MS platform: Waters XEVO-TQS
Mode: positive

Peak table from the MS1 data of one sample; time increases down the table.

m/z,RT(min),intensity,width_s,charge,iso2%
80.914,10.33,1.9e7,176,-,-
772.046,10.33,1.8e7,7,-,-
109.222,10.33,1.7e7,40,-,-
69.002,10.33,1.6e7,146,-,-
81.299,10.33,1.6e7,29,-,-
772.430,10.33,1.5e7,8,-,-
773.966,10.33,1.5e7,5,-,-
84.821,10.33,1.5e7,17,-,-
80.594,10.33,1.5e7,20,-,-
80.850,10.34,2.0e7,74,-,-
80.658,10.34,1.9e7,27,-,-
241.974,10.34,1.9e7,22,-,-
69.066,10.34,1.8e7,135,-,-
95.388,10.34,1.7e7,24,-,-
83.028,10.34,1.6e7,62,-,-
97.053,10.34,1.5e7,46,-,-
82.708,10.34,1.5e7,15,-,-
174.863,10.34,1.5e7,18,-,-
97.182,10.34,1.4e7,32,-,-
96.925,10.34,1.4e7,33,-,-
750.214,10.34,1.4e7,8,-,-
94.556,10.34,1.3e7,10,-,-
80.978,10.36,2.0e7,61,-,-
242.038,10.36,2.0e7,29,-,-
81.042,10.36,1.9e7,181,-,-
242.102,10.36,1.9e7,26,-,-
109.094,10.36,1.8e7,54,-,-
532.347,10.36,1.6e7,32,-,-
108.901,10.36,1.5e7,26,-,-
82.772,10.36,1.5e7,37,-,-
532.475,10.36,1.5e7,28,-,-
532.219,10.36,1.4e7,26,-,-
66.824,10.36,1.4e7,6,-,-
149.952,10.36,1.4e7,6,-,-
81.235,10.38,2.0e7,39,-,-
241.846,10.38,1.7e7,13,-,-
108.773,10.38,1.6e7,17,-,-
118.316,10.38,1.6e7,18,-,-
96.989,10.38,1.5e7,38,-,-
97.246,10.38,1.4e7,23,-,-
83.156,10.38,1.4e7,84,-,-
108.709,10.38,1.4e7,13,-,-
532.603,10.38,1.3e7,8,-,-
85.205,10.38,1.2e7,7,-,-
99.551,10.39,1.8e7,22,-,-
109.286,10.39,1.7e7,33,-,-
532.154,10.39,1.4e7,22,-,-
150.016,10.39,1.4e7,6,-,-
215.335,10.39,1.3e7,14,-,-
69.258,10.39,1.3e7,10,-,-
122.927,10.39,1.2e7,21,-,-
241.718,10.41,2.2e7,28,-,-
242.230,10.41,2.0e7,24,-,-
242.166,10.41,1.8e7,24,-,-
284.173,10.41,1.7e7,32,-,-
242.486,10.41,1.7e7,10,-,-
242.422,10.41,1.7e7,16,-,-
82.900,10.41,1.6e7,93,-,-
344.042,10.41,1.6e7,15,-,-
117.739,10.41,1.6e7,56,-,-
284.557,10.41,1.5e7,12,-,-
123.055,10.41,1.3e7,8,-,-
242.294,10.43,2.0e7,26,-,-
242.358,10.43,1.8e7,22,-,-
122.991,10.43,1.5e7,18,-,-
108.837,10.43,1.5e7,29,-,-
344.170,10.43,1.5e7,16,-,-
68.746,10.43,1.4e7,65,-,-
631.135,10.43,1.4e7,20,-,-
67.145,10.43,1.3e7,18,-,-
242.550,10.43,1.3e7,11,-,-
343.722,10.44,2.1e7,20,-,-
365.557,10.44,2.0e7,56,-,-
344.106,10.44,1.7e7,14,-,-
343.786,10.44,1.7e7,21,-,-
344.427,10.44,1.6e7,10,-,-
365.621,10.44,1.6e7,18,-,-
532.283,10.44,1.5e7,23,-,-
532.411,10.44,1.4e7,33,-,-
153.026,10.44,1.4e7,43,-,-
123.247,10.44,1.3e7,7,-,-
241.910,10.46,1.7e7,22,-,-
343.850,10.46,1.5e7,18,-,-
153.090,10.46,1.4e7,12,-,-
285.261,10.46,1.3e7,10,-,-
241.782,10.48,1.9e7,22,-,-
343.978,10.48,1.6e7,19,-,-
344.234,10.48,1.5e7,15,-,-
344.298,10.48,1.5e7,13,-,-
441.622,10.48,1.4e7,18,-,-
426.960,10.48,1.3e7,6,-,-
344.363,10.49,1.5e7,12,-,-
324.065,10.49,1.4e7,12,-,-
88.792,10.49,1.3e7,14,-,-
147.134,10.51,1.4e7,10,-,-
111.079,10.53,1.4e7,13,-,-
344.555,10.53,1.2e7,9,-,-
84.821,10.53,1.2e7,10,-,-
324.769,10.53,1.2e7,8,-,-
133.365,10.56,1.6e7,28,-,-
324.961,10.56,1.5e7,14,-,-
284.621,10.56,1.4e7,6,-,-
344.491,10.56,1.3e7,12,-,-
429.329,10.56,1.2e7,13,-,-
177.169,10.58,1.5e7,7,-,-
496.173,10.58,1.4e7,7,-,-
176.977,10.58,1.4e7,10,-,-
182.100,10.58,1.2e7,5,-,-
96.925,10.59,1.3e7,7,-,-
631.327,10.59,1.3e7,11,-,-
59.011,10.61,1.4e7,28,-,-
532.283,10.61,1.3e7,6,-,-
123.119,10.61,1.3e7,11,-,-
277.513,10.63,1.4e7,14,-,-
132.597,10.63,1.3e7,17,-,-
214.823,10.63,1.3e7,16,-,-
144.765,10.63,1.3e7,17,-,-
144.957,10.63,1.2e7,14,-,-
57.025,10.64,1.5e7,71,-,-
68.810,10.64,1.5e7,98,-,-
527.993,10.66,2.0e7,232,-,-
214.887,10.66,1.8e7,7,-,-
147.198,10.66,1.3e7,8,-,-
177.105,10.66,1.3e7,9,-,-
146.750,10.66,1.1e7,6,-,-
215.015,10.68,1.5e7,60,-,-
440.790,10.68,1.5e7,31,-,-
85.141,10.68,1.5e7,37,-,-
147.134,10.68,1.4e7,13,-,-
283.852,10.68,1.3e7,21,-,-
135.543,10.68,1.3e7,15,-,-
152.770,10.68,1.3e7,10,-,-
285.197,10.68,1.2e7,10,-,-
182.228,10.68,1.2e7,12,-,-
134.838,10.68,1.2e7,10,-,-
413.962,10.69,1.4e7,28,-,-
139.129,10.69,1.3e7,6,-,-
69.258,10.69,1.2e7,7,-,-
59.139,10.71,1.6e7,8,-,-
267.780,10.71,1.5e7,35,-,-
146.878,10.71,1.2e7,9,-,-
528.569,10.73,1.9e7,233,-,-
284.557,10.73,1.6e7,6,-,-
181.139,10.73,1.6e7,17,-,-
205.409,10.73,1.6e7,31,-,-
407.367,10.73,1.5e7,40,-,-
427.472,10.73,1.4e7,37,-,-
135.095,10.73,1.4e7,28,-,-
82.772,10.73,1.3e7,8,-,-
146.814,10.74,1.6e7,79,-,-
68.682,10.74,1.6e7,21,-,-
285.325,10.74,1.4e7,35,-,-
145.085,10.74,1.3e7,11,-,-
284.621,10.74,1.2e7,6,-,-
283.916,10.76,1.3e7,10,-,-
325.473,10.76,1.3e7,20,-,-
85.269,10.76,1.3e7,8,-,-
285.005,10.76,1.2e7,9,-,-
284.877,10.76,1.2e7,6,-,-
214.759,10.78,1.6e7,80,-,-
215.207,10.78,1.6e7,262,-,-
215.143,10.78,1.5e7,238,-,-
528.825,10.78,1.3e7,8,-,-
57.282,10.79,1.5e7,30,-,-
56.833,10.79,1.5e7,24,-,-
89.240,10.79,1.4e7,21,-,-
84.757,10.79,1.3e7,30,-,-
757.961,10.79,1.3e7,5,-,-
324.449,10.79,1.3e7,8,-,-
146.750,10.79,1.3e7,6,-,-
496.301,10.79,1.3e7,12,-,-
111.015,10.79,1.2e7,6,-,-
150.144,10.81,2.0e7,55,-,-
70.731,10.81,1.9e7,525,-,-
149.824,10.81,1.8e7,56,-,-
413.834,10.81,1.7e7,35,-,-
758.025,10.81,1.4e7,7,-,-
758.089,10.81,1.4e7,6,-,-
758.217,10.81,1.4e7,5,-,-
414.026,10.81,1.4e7,29,-,-
153.218,10.81,1.3e7,9,-,-
70.603,10.83,1.7e7,50,-,-
57.090,10.83,1.6e7,82,-,-
57.218,10.83,1.5e7,49,-,-
85.205,10.83,1.5e7,45,-,-
181.011,10.83,1.4e7,8,-,-
59.267,10.83,1.4e7,6,-,-
135.031,10.83,1.4e7,25,-,-
215.271,10.84,1.5e7,35,-,-
56.769,10.84,1.4e7,19,-,-
59.139,10.84,1.2e7,11,-,-
149.952,10.86,1.8e7,52,-,-
407.239,10.86,1.6e7,54,-,-
407.111,10.86,1.6e7,40,-,-
407.047,10.86,1.5e7,31,-,-
414.282,10.86,1.5e7,22,-,-
285.261,10.86,1.4e7,60,-,-
108.966,10.86,1.3e7,8,-,-
111.079,10.86,1.2e7,8,-,-
149.760,10.88,1.8e7,32,-,-
150.272,10.88,1.7e7,45,-,-
149.632,10.88,1.6e7,34,-,-
149.696,10.88,1.6e7,50,-,-
407.175,10.88,1.5e7,27,-,-
414.346,10.88,1.5e7,17,-,-
162.568,10.88,1.3e7,35,-,-
673.837,10.88,1.3e7,8,-,-
406.919,10.88,1.2e7,14,-,-
150.977,10.88,1.2e7,10,-,-
181.203,10.88,1.2e7,7,-,-
528.441,10.89,2.2e7,253,-,-
150.016,10.89,2.0e7,49,-,-
528.633,10.89,1.7e7,202,-,-
56.961,10.89,1.7e7,73,-,-
97.053,10.89,1.4e7,10,-,-
181.075,10.89,1.3e7,7,-,-
284.813,10.89,1.2e7,10,-,-
145.213,10.89,1.2e7,16,-,-
88.792,10.89,1.1e7,4,-,-
84.693,10.89,1.1e7,7,-,-
528.505,10.91,2.2e7,230,-,-
528.057,10.91,2.1e7,251,-,-
528.697,10.91,1.7e7,42,-,-
214.951,10.91,1.4e7,35,-,-
84.885,10.91,1.4e7,18,-,-
414.410,10.91,1.3e7,21,-,-
414.475,10.91,1.3e7,5,-,-
413.770,10.93,1.8e7,40,-,-
56.897,10.93,1.7e7,31,-,-
407.303,10.93,1.5e7,50,-,-
284.877,10.93,1.3e7,12,-,-
88.920,10.93,1.3e7,12,-,-
144.765,10.93,1.3e7,19,-,-
177.105,10.93,1.3e7,13,-,-
426.896,10.93,1.3e7,11,-,-
120.621,10.94,1.9e7,73,-,-
118.316,10.94,1.5e7,13,-,-
149.568,10.94,1.4e7,21,-,-
413.898,10.94,1.4e7,29,-,-
429.137,10.94,1.4e7,29,-,-
268.484,10.94,1.3e7,18,-,-
429.329,10.94,1.3e7,12,-,-
414.090,10.94,1.3e7,16,-,-
150.080,10.96,1.9e7,52,-,-
412.682,10.96,1.5e7,26,-,-
120.557,10.96,1.4e7,11,-,-
413.706,10.98,2.1e7,55,-,-
150.208,10.98,1.8e7,52,-,-
71.308,10.98,1.8e7,96,-,-
70.667,10.98,1.6e7,408,-,-
429.265,10.98,1.5e7,19,-,-
429.201,10.98,1.5e7,23,-,-
176.977,10.98,1.4e7,22,-,-
177.169,10.98,1.3e7,16,-,-
214.887,10.98,1.3e7,15,-,-
59.075,10.98,1.2e7,7,-,-
71.051,10.99,2.0e7,527,-,-
283.916,10.99,1.9e7,107,-,-
527.865,10.99,1.8e7,77,-,-
440.854,10.99,1.8e7,196,-,-
150.336,10.99,1.5e7,19,-,-
676.014,10.99,1.4e7,13,-,-
284.621,10.99,1.3e7,10,-,-
282.956,10.99,1.2e7,12,-,-
527.929,11.01,1.9e7,151,-,-
666.283,11.01,1.5e7,14,-,-
151.105,11.01,1.3e7,12,-,-
496.173,11.01,1.3e7,12,-,-
84.757,11.03,1.6e7,12,-,-
407.431,11.03,1.4e7,48,-,-
177.297,11.03,1.2e7,11,-,-
498.605,11.04,2.1e7,122,-,-
71.244,11.04,2.0e7,386,-,-
441.558,11.04,2.0e7,375,-,-
71.116,11.04,1.9e7,526,-,-
83.220,11.04,1.5e7,8,-,-
406.983,11.04,1.4e7,32,-,-
133.365,11.04,1.4e7,11,-,-
68.746,11.04,1.3e7,8,-,-
666.475,11.04,1.2e7,17,-,-
144.893,11.06,1.4e7,14,-,-
676.078,11.06,1.3e7,33,-,-
846.309,11.08,1.6e7,11,-,-
441.622,11.08,1.5e7,5,-,-
85.205,11.08,1.5e7,45,-,-
847.077,11.08,1.5e7,7,-,-
80.978,11.08,1.4e7,10,-,-
845.925,11.08,1.4e7,9,-,-
666.411,11.08,1.3e7,10,-,-
268.548,11.08,1.3e7,5,-,-
666.091,11.08,1.2e7,9,-,-
324.577,11.08,1.1e7,6,-,-
846.373,11.09,1.7e7,11,-,-
846.245,11.09,1.7e7,10,-,-
324.129,11.09,1.6e7,110,-,-
324.193,11.09,1.5e7,170,-,-
847.205,11.09,1.5e7,9,-,-
324.065,11.09,1.5e7,27,-,-
847.013,11.09,1.4e7,7,-,-
666.155,11.09,1.3e7,15,-,-
97.182,11.09,1.2e7,4,-,-
80.722,11.09,1.2e7,16,-,-
846.053,11.11,2.1e7,10,-,-
846.117,11.11,2.0e7,10,-,-
846.437,11.11,1.7e7,9,-,-
846.181,11.11,1.6e7,10,-,-
845.989,11.11,1.5e7,9,-,-
846.949,11.11,1.4e7,9,-,-
845.861,11.11,1.4e7,5,-,-
847.333,11.11,1.2e7,9,-,-
498.477,11.13,2.3e7,175,-,-
497.965,11.13,2.1e7,102,-,-
847.141,11.13,1.6e7,10,-,-
147.006,11.13,1.6e7,47,-,-
241.142,11.13,1.3e7,20,-,-
496.429,11.13,1.3e7,32,-,-
407.111,11.13,1.3e7,12,-,-
846.821,11.14,1.5e7,7,-,-
57.154,11.14,1.4e7,57,-,-
215.271,11.14,1.4e7,21,-,-
846.885,11.14,1.4e7,8,-,-
152.962,11.14,1.2e7,9,-,-
84.693,11.14,1.1e7,7,-,-
666.347,11.16,1.2e7,15,-,-
97.118,11.18,1.5e7,44,-,-
750.407,11.18,1.4e7,32,-,-
118.316,11.18,1.2e7,4,-,-
149.568,11.18,1.2e7,6,-,-
277.449,11.20,1.9e7,150,-,-
284.621,11.20,1.5e7,11,-,-
100.448,11.21,1.6e7,23,-,-
498.093,11.23,2.3e7,125,-,-
70.987,11.23,2.0e7,531,-,-
498.669,11.23,1.8e7,96,-,-
498.733,11.23,1.7e7,65,-,-
268.484,11.23,1.5e7,33,-,-
268.548,11.23,1.5e7,8,-,-
676.142,11.23,1.4e7,7,-,-
90.905,11.25,1.3e7,6,-,-
88.920,11.25,1.3e7,8,-,-
89.240,11.25,1.3e7,13,-,-
631.519,11.25,1.2e7,19,-,-
69.066,11.26,1.5e7,26,-,-
284.685,11.26,1.4e7,19,-,-
496.557,11.26,1.4e7,6,-,-
497.837,11.26,1.4e7,20,-,-
88.856,11.26,1.4e7,78,-,-
215.335,11.26,1.3e7,34,-,-
496.493,11.26,1.2e7,7,-,-
631.455,11.26,1.2e7,6,-,-
497.901,11.28,1.8e7,75,-,-
68.746,11.28,1.4e7,27,-,-
151.105,11.28,1.3e7,7,-,-
324.513,11.28,1.3e7,21,-,-
110.951,11.28,1.2e7,13,-,-
704.375,11.28,1.1e7,5,-,-
498.029,11.30,2.1e7,97,-,-
58.819,11.30,1.3e7,6,-,-
177.233,11.30,1.2e7,16,-,-
437.268,11.31,1.3e7,6,-,-
145.085,11.31,1.3e7,17,-,-
750.471,11.31,1.3e7,44,-,-
324.385,11.33,1.6e7,129,-,-
324.257,11.33,1.5e7,92,-,-
144.957,11.33,1.2e7,25,-,-
82.708,11.33,1.1e7,10,-,-
498.541,11.35,2.3e7,138,-,-
122.991,11.35,1.7e7,15,-,-
146.750,11.35,1.4e7,7,-,-
83.028,11.36,1.7e7,62,-,-
324.449,11.36,1.4e7,27,-,-
97.246,11.36,1.3e7,13,-,-
90.905,11.36,1.2e7,6,-,-
145.213,11.36,1.2e7,8,-,-
139.001,11.36,1.2e7,7,-,-
89.112,11.36,1.2e7,6,-,-
134.967,11.38,1.4e7,10,-,-
285.005,11.38,1.4e7,17,-,-
123.183,11.38,1.4e7,19,-,-
135.095,11.38,1.4e7,16,-,-
123.119,11.38,1.3e7,33,-,-
138.937,11.38,1.3e7,14,-,-
109.094,11.38,1.3e7,11,-,-
122.927,11.38,1.2e7,27,-,-
241.270,11.38,1.2e7,17,-,-
177.297,11.38,1.2e7,7,-,-
676.078,11.38,1.2e7,5,-,-
427.152,11.40,1.5e7,43,-,-
750.535,11.40,1.2e7,11,-,-
109.030,11.40,1.2e7,13,-,-
426.960,11.40,1.2e7,13,-,-
97.182,11.41,1.6e7,104,-,-
90.969,11.41,1.3e7,9,-,-
135.031,11.41,1.3e7,12,-,-
109.158,11.41,1.2e7,13,-,-
118.316,11.41,1.2e7,6,-,-
181.075,11.41,1.2e7,15,-,-
144.893,11.41,1.2e7,24,-,-
147.262,11.41,1.2e7,17,-,-
533.947,11.43,2.0e7,17,-,-
